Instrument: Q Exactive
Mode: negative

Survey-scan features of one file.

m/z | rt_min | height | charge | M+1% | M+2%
132.995 | 12.04 | 1.6e5 | - | - | -
110.970 | 12.04 | 1.6e5 | - | - | -
299.917 | 12.04 | 1.4e5 | - | - | -
376.895 | 12.04 | 1.3e5 | 1 | 14 | -
273.026 | 12.04 | 1.3e5 | - | - | -
186.965 | 12.04 | 1.2e5 | - | - | -
204.980 | 12.04 | 1.2e5 | - | - | -
380.053 | 12.04 | 1.1e5 | - | - | -
290.948 | 12.04 | 1.1e5 | 1 | 17 | 14
610.117 | 12.04 | 9.2e4 | - | - | -
300.914 | 12.04 | 9.1e4 | - | - | -
84.009 | 12.04 | 9.0e4 | - | - | -
86.025 | 12.04 | 6.9e4 | - | - | -
154.947 | 12.04 | 6.9e4 | - | - | -
278.016 | 12.04 | 6.3e4 | - | - | -
263.005 | 12.04 | 5.3e4 | - | - | -
321.008 | 12.04 | 5.3e4 | - | - | -
212.970 | 12.04 | 5.3e4 | - | - | -
382.053 | 12.04 | 5.1e4 | - | - | -
461.019 | 12.04 | 4.8e4 | - | - | -
258.062 | 12.06 | 5.2e5 | - | - | -
270.939 | 12.06 | 2.8e5 | - | - | -
272.010 | 12.06 | 5.6e4 | - | - | -
276.073 | 12.06 | 4.8e4 | - | - | -
209.976 | 12.07 | 2.8e5 | - | - | -
138.988 | 12.07 | 7.2e4 | - | - | -
201.052 | 12.07 | 6.0e4 | - | - | -
245.031 | 12.07 | 5.5e4 | - | - | -
312.943 | 12.07 | 4.9e4 | - | - | -
302.053 | 12.09 | 2.2e5 | - | - | -
200.966 | 12.09 | 2.0e5 | - | - | -
287.954 | 12.09 | 1.7e5 | - | - | -
289.950 | 12.09 | 8.4e4 | - | - | -
594.927 | 12.09 | 6.6e4 | - | - | -
259.066 | 12.09 | 6.6e4 | - | - | -
211.972 | 12.09 | 5.5e4 | - | - | -
595.925 | 12.11 | 6.4e4 | 1 | 38 | 15
128.036 | 12.12 | 4.9e5 | - | - | -
103.004 | 12.12 | 2.1e5 | - | - | -
88.991 | 12.12 | 1.7e5 | - | - | -
89.011 | 12.12 | 8.2e4 | - | - | -
269.943 | 12.12 | 7.9e4 | - | - | -
348.918 | 12.12 | 7.1e4 | - | - | -
252.961 | 12.12 | 5.8e4 | - | - | -
96.009 | 12.12 | 5.7e4 | - | - | -
366.928 | 12.14 | 1.0e5 | - | - | -
261.073 | 12.14 | 8.1e4 | - | - | -
247.058 | 12.16 | 8.2e4 | - | - | -
504.930 | 12.17 | 2.4e5 | - | - | -
505.927 | 12.17 | 2.3e5 | 1 | 41 | 14
442.018 | 12.17 | 2.2e5 | - | - | -
251.962 | 12.17 | 1.5e5 | - | - | -
217.036 | 12.17 | 1.5e5 | - | - | -
252.461 | 12.17 | 1.2e5 | - | - | -
709.120 | 12.17 | 8.9e4 | - | - | -
445.007 | 12.17 | 6.3e4 | - | - | -
443.015 | 12.17 | 5.8e4 | - | - | -
339.055 | 12.19 | 2.8e5 | - | - | -
408.048 | 12.19 | 1.9e5 | - | - | -
402.996 | 12.19 | 8.2e4 | - | - | -
204.999 | 12.19 | 3.8e5 | 1 | 6 | -
407.028 | 12.19 | 1.9e5 | - | - | -
200.057 | 12.19 | 1.9e5 | - | - | -
389.986 | 12.19 | 5.0e4 | - | - | -
304.983 | 12.22 | 1.6e5 | - | - | -
138.971 | 12.22 | 6.6e4 | - | - | -
422.039 | 12.22 | 5.1e4 | - | - | -
391.033 | 12.25 | 6.5e5 | - | - | -
390.037 | 12.25 | 1.6e5 | - | - | -
118.942 | 12.25 | 9.2e4 | - | - | -
403.993 | 12.25 | 7.6e4 | - | - | -
194.928 | 12.25 | 6.8e4 | - | - | -
216.910 | 12.25 | 5.4e4 | - | - | -
415.956 | 12.25 | 4.9e4 | - | - | -
406.045 | 12.25 | 4.8e4 | - | - | -
296.027 | 12.27 | 5.5e4 | - | - | -
463.005 | 12.27 | 5.0e4 | - | - | -
185.082 | 12.27 | 4.8e4 | - | - | -
174.041 | 12.30 | 2.8e5 | - | - | -
390.982 | 12.30 | 2.2e5 | 1 | 15 | -
293.052 | 12.30 | 1.7e5 | - | - | -
414.972 | 12.30 | 1.4e5 | - | - | -
175.036 | 12.30 | 1.1e5 | - | - | -
392.037 | 12.30 | 1.0e5 | - | - | -
246.026 | 12.30 | 6.6e4 | - | - | -
145.051 | 12.30 | 6.2e4 | - | - | -
290.968 | 12.32 | 1.4e5 | - | - | -
365.037 | 12.35 | 6.4e5 | 1 | 14 | -
429.080 | 12.35 | 6.3e4 | - | - | -
372.972 | 12.37 | 1.2e5 | - | - | -
351.057 | 12.37 | 6.8e4 | 1 | 9 | -
338.990 | 12.37 | 5.9e5 | 1 | 7 | -
294.994 | 12.40 | 1.0e5 | - | - | -
360.972 | 12.42 | 5.6e4 | - | - | -
481.978 | 12.43 | 3.2e5 | - | - | -
259.010 | 12.43 | 7.0e4 | - | - | -
482.976 | 12.47 | 2.3e5 | - | - | -
145.015 | 12.48 | 5.7e5 | - | - | -
71.014 | 12.48 | 2.3e5 | - | - | -
166.055 | 12.48 | 1.8e5 | - | - | -
